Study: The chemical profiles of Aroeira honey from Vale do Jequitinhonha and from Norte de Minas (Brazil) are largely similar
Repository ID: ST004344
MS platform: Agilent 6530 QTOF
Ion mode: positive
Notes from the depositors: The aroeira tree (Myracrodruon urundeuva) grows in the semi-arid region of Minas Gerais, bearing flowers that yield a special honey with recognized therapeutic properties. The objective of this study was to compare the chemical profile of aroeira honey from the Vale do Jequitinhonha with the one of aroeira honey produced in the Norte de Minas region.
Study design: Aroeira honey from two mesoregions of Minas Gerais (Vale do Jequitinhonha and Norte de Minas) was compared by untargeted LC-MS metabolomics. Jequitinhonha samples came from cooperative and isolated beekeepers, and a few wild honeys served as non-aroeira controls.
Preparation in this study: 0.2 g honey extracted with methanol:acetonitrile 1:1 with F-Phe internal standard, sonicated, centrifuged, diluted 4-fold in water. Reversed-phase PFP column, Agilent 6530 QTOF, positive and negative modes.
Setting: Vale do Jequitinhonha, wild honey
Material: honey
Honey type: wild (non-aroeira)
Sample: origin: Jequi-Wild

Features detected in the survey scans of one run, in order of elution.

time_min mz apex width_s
10.46 125.098 1.0e3 5
10.47 179.144 2.8e3 32
10.47 219.063 2.1e3 7
10.47 128.951 1.7e3 10
10.47 211.006 1.6e3 7
10.47 307.115 1.1e3 4
10.48 371.155 1.8e3 4
10.48 391.174 1.6e3 4
10.48 225.111 1.1e3 9
10.48 330.178 9.7e2 11
10.49 342.193 3.6e3 4
10.49 299.161 1.0e3 8
10.49 345.186 1.0e3 6
10.49 319.149 9.4e2 4
10.50 399.140 1.2e3 4
10.50 139.006 1.2e3 18
10.50 199.063 1.2e3 6
10.50 441.305 1.1e3 4
10.50 517.227 1.5e3 6
10.50 305.155 1.4e3 21
10.50 132.103 1.4e3 4
10.50 273.186 1.4e3 14
10.50 219.099 1.2e3 3
10.50 135.081 1.0e3 31
10.51 449.180 1.7e3 6
10.51 197.119 1.1e3 3
10.51 151.029 1.1e3 9
10.52 363.117 1.4e3 3
10.52 179.107 1.3e3 4
10.52 273.182 1.2e3 10
10.52 134.099 1.2e3 4
10.53 197.050 2.8e3 5
10.53 351.180 2.3e3 5
10.53 487.218 2.1e3 5
10.53 265.023 1.4e3 15
10.53 393.209 1.1e3 6
10.53 311.140 1.0e3 8
10.54 387.164 3.0e3 7
10.54 351.182 2.1e3 5
10.54 139.112 2.1e3 6
10.54 427.153 2.1e3 6
10.54 204.070 1.7e3 5
10.54 122.132 1.2e3 7
10.54 287.113 1.1e3 7
10.54 471.155 1.1e3 5
10.54 213.109 1.0e3 4
10.55 241.142 3.8e3 6
10.55 311.105 3.2e3 6
10.55 352.177 2.7e3 4
10.55 418.244 2.4e3 5
10.55 199.066 1.4e3 5
10.55 245.077 1.3e3 7
10.55 349.181 1.2e3 17
10.55 411.192 2.3e3 11
10.55 303.178 1.8e3 13
10.55 109.075 1.6e3 6
10.55 174.091 1.4e3 5
10.55 273.094 1.2e3 5
10.55 331.110 1.0e3 7
10.56 371.167 2.0e3 6
10.56 382.149 1.6e3 9
10.56 365.184 1.6e3 5
10.56 150.127 1.3e3 9
10.57 232.061 3.1e3 12
10.57 173.082 2.1e3 5
10.57 155.070 1.3e3 4
10.57 223.971 1.1e3 3
10.57 149.096 1.0e3 5
10.58 333.166 3.3e3 6
10.58 335.101 2.5e3 23
10.58 261.125 2.1e3 4
10.58 263.126 1.4e3 7
10.58 268.114 1.0e3 8
10.59 217.107 2.2e3 10
10.59 246.077 1.9e3 5
10.59 399.141 1.1e3 6
10.60 227.111 1.0e3 4
10.60 388.128 1.0e3 8
10.60 110.070 1.0e3 17
10.60 391.191 9.8e2 8
10.61 141.959 1.6e3 13
10.61 167.108 1.1e3 12
10.61 249.112 1.0e3 6
10.61 271.084 2.0e3 4
10.61 273.096 1.1e3 13
10.62 125.024 3.4e3 5
10.62 460.273 2.3e3 4
10.62 277.101 1.3e3 5
10.62 313.179 1.2e3 11
10.62 443.245 9.8e2 4
10.63 137.099 1.9e3 6
10.63 475.326 1.1e3 5
10.64 401.115 2.5e3 6
10.64 309.127 1.5e3 11
10.64 213.075 1.1e3 5
10.64 151.030 1.0e3 4
10.64 316.192 9.6e2 4
10.65 333.161 2.3e3 6
10.65 356.176 2.2e3 6
10.65 169.122 1.6e3 4
10.65 122.127 1.5e3 3
10.65 186.149 1.3e3 17
10.65 207.032 1.1e3 24
10.65 128.050 1.0e3 4
10.66 151.112 1.3e3 8
10.66 317.118 1.3e3 5
10.66 305.162 1.2e3 3
10.66 348.087 1.4e3 10
10.66 120.953 1.2e3 14
10.66 385.208 1.1e3 3
10.66 247.130 1.1e3 6
10.67 547.200 2.5e3 21
10.67 371.161 1.1e3 3
10.67 163.040 1.0e3 8
10.67 111.042 9.7e2 7
10.68 263.126 1.9e3 3
10.68 407.171 1.1e3 2
10.68 349.183 1.1e3 12
10.68 133.104 1.1e3 6
10.68 449.790 1.1e3 8
10.68 325.269 1.0e3 8
10.68 402.159 9.7e2 3
10.68 365.109 9.7e2 8
10.69 342.193 3.5e3 5
10.69 150.116 1.6e3 7
10.69 369.154 1.5e3 6
10.69 147.046 1.4e3 5
10.69 311.141 1.1e3 11
10.69 204.979 9.7e2 11
10.70 135.045 3.0e3 6
10.70 170.996 1.6e3 12
10.70 305.157 1.3e3 3
10.70 446.798 1.1e3 18
10.70 564.364 1.0e3 4
10.70 547.330 1.0e3 3
10.70 316.154 9.8e2 3
10.71 147.044 1.6e3 6
10.71 179.071 1.2e3 13
10.71 119.051 1.2e3 4
10.71 263.121 1.1e3 7
10.71 318.158 1.1e3 9
10.71 125.098 1.0e3 6
10.71 289.126 1.0e3 7
10.71 316.193 1.4e3 8
10.72 211.027 1.1e3 9
10.72 114.953 9.7e2 6
10.73 401.112 1.4e3 4
10.74 333.155 2.4e3 4
10.74 105.071 2.1e3 19
10.74 303.149 1.4e3 12
10.75 285.125 2.9e3 16
10.75 103.055 2.7e3 5
10.75 118.065 1.6e3 6
10.75 279.160 1.4e3 17
10.75 122.133 1.1e3 4
10.75 183.103 1.1e3 7
10.76 391.285 2.2e3 41
10.76 261.128 2.2e3 32
10.76 301.193 1.3e3 3
10.76 120.908 9.8e2 8
10.77 445.799 2.5e3 6
10.77 531.205 1.9e3 6
10.77 315.148 1.5e3 4
10.77 147.065 1.5e3 8
10.77 330.172 1.4e3 9
10.77 223.093 1.3e3 6
10.77 339.142 1.2e3 7
10.77 223.069 1.2e3 5
10.77 407.164 1.1e3 5
10.77 265.105 1.8e3 5
10.77 373.184 1.6e3 6
10.77 223.097 1.6e3 9
10.77 391.178 1.3e3 7
10.77 233.136 1.3e3 5
10.77 325.273 1.0e3 14
10.77 449.176 9.6e2 8
10.78 234.150 1.1e3 7
10.78 365.104 1.0e3 3
10.79 244.128 1.0e3 6
10.79 123.046 9.4e2 9
10.80 139.076 1.2e3 8
10.81 371.167 3.6e3 5
10.81 314.177 1.9e3 6
10.81 131.163 1.0e3 10
10.81 317.115 9.7e2 5
10.82 433.113 2.8e3 5
10.82 163.116 1.5e3 6
10.82 127.072 1.4e3 11
10.82 138.101 1.0e3 9
10.82 133.064 9.7e2 6
10.82 245.114 3.4e3 5
10.82 400.218 1.9e3 5
10.82 150.112 1.3e3 6
10.82 135.117 1.3e3 6
10.82 271.153 1.1e3 4
10.82 308.092 1.0e3 4
10.83 205.123 3.5e3 4
10.83 271.115 2.7e3 7
10.83 285.123 1.9e3 5
10.83 163.112 1.7e3 4
10.83 177.128 1.5e3 4
10.83 209.117 1.4e3 8
10.84 113.965 2.8e3 8
10.84 112.956 1.8e3 17
10.84 133.102 1.2e3 15
10.84 162.113 1.0e3 20
10.85 401.116 3.5e3 6
10.85 425.160 1.4e3 7
10.85 183.100 1.3e3 6
10.85 111.011 1.0e3 8
10.86 365.120 2.4e3 4
10.86 155.108 1.4e3 7
10.86 346.158 1.0e3 20
10.86 207.141 1.0e3 4
10.86 153.095 9.8e2 3
10.86 441.808 9.5e2 9
10.87 341.157 2.5e3 5
10.87 533.221 1.3e3 9
10.87 305.066 1.2e3 14
10.87 135.081 1.2e3 7
10.87 417.092 1.0e3 7
10.87 257.096 9.9e2 5
10.87 213.045 9.4e2 5
10.88 410.187 2.9e3 13
10.88 343.176 1.0e3 5
10.88 333.151 2.9e3 7
10.88 167.108 1.8e3 7
10.88 317.119 1.4e3 15
10.88 325.213 1.3e3 5
10.89 175.007 2.8e3 4
10.89 179.145 2.0e3 8
10.89 233.045 1.8e3 6
10.89 111.044 1.6e3 12
10.89 407.130 1.5e3 14
10.89 195.101 1.4e3 6
10.89 257.071 1.1e3 4
10.89 181.084 9.6e2 5
10.89 268.115 9.5e2 5
10.90 253.106 1.8e3 5
10.90 441.804 1.6e3 66
10.90 504.301 1.2e3 4
10.90 549.216 1.1e3 7
10.91 121.029 3.4e3 9
10.91 347.203 2.2e3 14
10.91 241.108 1.8e3 4
10.91 363.112 1.4e3 9
10.91 150.122 1.4e3 7
10.91 348.121 1.0e3 9
10.91 411.189 9.5e2 4
10.92 315.158 2.4e3 6
10.92 388.167 1.6e3 4
10.92 131.050 1.5e3 7
10.92 159.044 1.3e3 8
10.92 177.053 1.3e3 7
10.92 245.079 1.3e3 16
10.92 305.156 1.1e3 8
10.92 153.135 1.1e3 4
10.92 307.070 1.0e3 3
10.93 369.155 2.2e3 6
10.93 281.067 1.8e3 4
10.93 238.125 1.1e3 5
10.93 124.039 9.9e2 10
10.93 318.165 2.3e3 5
10.93 149.063 2.2e3 7
10.93 401.179 1.6e3 5
10.93 263.129 1.6e3 4
10.93 100.933 1.5e3 21
10.93 193.051 1.5e3 6
10.93 223.064 1.3e3 9
10.93 117.070 1.2e3 6
10.93 105.035 1.1e3 12
10.93 185.118 1.1e3 6
10.93 233.135 1.1e3 7
10.93 238.086 9.6e2 5
10.94 309.131 2.4e3 9
10.94 319.117 2.1e3 5
10.94 213.044 1.4e3 19
10.94 284.129 1.3e3 4
10.94 201.124 1.3e3 31
10.94 152.985 1.0e3 7
10.94 131.086 9.8e2 7
10.94 325.113 9.4e2 11
10.95 217.110 1.5e3 10
10.95 326.146 1.2e3 5
10.95 273.221 1.0e3 7
10.95 335.145 1.0e3 5
10.95 257.100 9.9e2 4
10.96 279.114 1.9e3 3
10.96 365.112 1.2e3 6
10.96 303.183 9.5e2 6
10.97 165.092 2.7e3 14
10.97 144.102 1.2e3 12
10.97 313.177 1.2e3 26
10.97 349.181 1.0e3 6
10.98 475.326 1.8e3 5
10.98 132.102 1.4e3 9
10.98 254.083 1.0e3 6
10.98 149.096 1.6e3 12
10.98 369.062 1.4e3 26
10.98 198.127 1.1e3 7
10.98 281.136 9.8e2 6
10.99 179.143 2.1e3 12
10.99 241.070 1.5e3 5
10.99 135.081 1.3e3 12
10.99 453.343 1.3e3 4
10.99 139.075 1.3e3 10
11.00 244.942 2.1e3 138
11.00 208.143 1.1e3 5
11.00 151.076 1.0e3 6
11.01 207.139 3.4e3 5
11.01 189.128 3.1e3 5
11.01 150.127 1.8e3 3
11.01 147.117 1.5e3 8
11.01 449.792 1.3e3 11
11.02 371.167 3.3e3 6
11.02 225.150 2.3e3 5
11.02 348.088 1.3e3 27
11.02 549.214 1.3e3 15
11.02 111.091 1.2e3 15
11.02 147.082 1.1e3 5
11.02 170.997 1.1e3 30
11.02 425.163 1.1e3 6
11.02 194.119 9.5e2 4
11.04 133.064 1.0e3 16
11.04 209.110 2.5e3 5
11.04 441.802 1.4e3 7
11.04 179.071 1.2e3 11
11.04 127.075 1.0e3 13
11.04 117.112 9.7e2 6
11.05 336.169 1.7e3 4
11.05 301.198 1.3e3 4
11.05 110.072 1.3e3 15
11.05 334.161 1.0e3 5
11.05 417.089 1.0e3 9
11.05 405.170 9.6e2 7
11.06 488.218 3.8e3 6
11.06 149.060 1.9e3 4
11.06 274.175 1.8e3 5
11.06 391.133 1.4e3 6
11.06 279.161 1.3e3 6
11.06 379.281 9.4e2 10
11.07 303.145 1.3e3 12
11.07 183.103 1.3e3 10
11.07 261.045 1.3e3 7
11.07 114.067 1.0e3 25
11.08 348.123 1.7e3 9
11.08 350.104 1.4e3 23
11.08 325.119 1.3e3 4
11.08 325.274 1.2e3 12
11.08 143.064 9.7e2 13
11.09 401.115 2.8e3 9
11.09 363.110 1.4e3 4
11.09 186.119 1.4e3 8
11.09 155.107 1.3e3 6
11.09 343.177 9.9e2 6
11.09 119.086 3.0e3 4
11.09 403.131 1.5e3 7
11.09 305.157 1.4e3 9
11.09 124.992 1.2e3 15
11.09 245.141 1.0e3 4
11.09 325.270 9.9e2 10
11.09 216.981 9.7e2 10
11.10 203.104 2.5e3 5
11.10 407.128 2.2e3 7
11.10 145.101 1.4e3 7
11.10 109.066 1.2e3 5
11.11 137.097 3.5e3 10
11.11 327.144 3.3e3 5
11.11 281.069 2.7e3 3
11.11 285.132 2.0e3 5
11.11 158.061 2.0e3 4
11.11 217.051 1.5e3 5
11.11 417.113 1.0e3 4
11.12 247.087 2.1e3 7
11.12 261.132 1.8e3 27
11.12 309.131 1.8e3 6
11.13 201.081 2.1e3 6
11.13 293.133 1.2e3 10
11.13 221.079 1.2e3 16
11.13 276.063 1.2e3 3
11.13 135.044 1.1e3 9
11.14 369.152 3.1e3 6
11.14 110.976 2.6e3 20
11.14 127.039 1.5e3 32
11.14 114.092 1.3e3 36
11.15 433.114 3.2e3 4
11.15 353.158 3.0e3 4
11.15 444.245 2.2e3 4
11.15 287.149 1.6e3 15
11.15 268.118 1.5e3 5
11.15 455.095 1.5e3 4
11.15 348.163 1.4e3 5
11.15 401.180 1.2e3 6
11.15 243.120 1.1e3 15
11.15 149.114 1.1e3 5
11.15 548.326 1.1e3 4
11.15 289.128 1.0e3 10
11.15 340.179 2.6e3 5
11.15 657.367 2.4e3 4
11.15 321.131 2.4e3 5
